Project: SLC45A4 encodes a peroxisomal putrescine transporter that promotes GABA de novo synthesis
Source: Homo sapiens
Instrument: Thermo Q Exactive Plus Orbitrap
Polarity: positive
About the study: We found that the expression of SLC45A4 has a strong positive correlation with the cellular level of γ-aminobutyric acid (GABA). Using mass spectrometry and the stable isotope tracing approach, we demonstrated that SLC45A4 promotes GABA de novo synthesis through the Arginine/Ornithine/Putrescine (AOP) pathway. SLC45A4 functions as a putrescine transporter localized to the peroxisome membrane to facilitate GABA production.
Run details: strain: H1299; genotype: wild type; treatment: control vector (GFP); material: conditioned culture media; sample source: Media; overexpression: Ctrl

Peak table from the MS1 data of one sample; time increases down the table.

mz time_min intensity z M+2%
247.154 19.02 4.4e4 - -
144.175 19.03 8.5e4 - -
115.095 19.03 6.8e4 - -
191.164 19.04 4.6e4 - -
243.064 19.04 9.0e4 - -
256.264 19.05 1.2e5 - -
772.274 19.07 1.0e5 1 -
103.087 19.07 1.1e5 - -
468.139 19.08 4.5e4 - -
160.062 19.08 2.1e5 - -
326.196 19.08 5.1e4 - -
284.295 19.09 7.8e4 - -
84.056 19.09 6.3e4 - -
386.074 19.09 5.8e4 - -
199.073 19.10 1.2e5 - -
210.041 19.11 1.1e5 - -
774.273 19.11 5.6e4 - -
266.079 19.11 5.5e4 - -
241.095 19.12 9.3e4 - -
325.213 19.13 5.4e4 - -
470.155 19.13 5.1e4 - -
274.274 19.16 9.8e4 - -
344.207 19.17 5.1e4 - -
396.128 19.17 4.8e4 - -
294.207 19.18 1.4e5 - -
141.066 19.19 4.8e4 - -
267.196 19.20 4.8e4 - -
253.191 19.20 4.6e4 - -
195.114 19.24 1.1e5 - -
186.185 19.24 6.4e4 - -
291.253 19.25 4.8e4 - -
280.191 19.25 4.5e4 - -
302.090 19.32 6.3e4 - -
386.095 19.33 6.7e4 - -
217.084 19.36 6.9e4 - -
368.064 19.36 5.7e4 - -
158.056 19.40 5.4e4 - -
381.118 19.42 4.6e4 - -
226.056 19.43 7.8e4 - -
200.057 19.46 5.3e4 - -
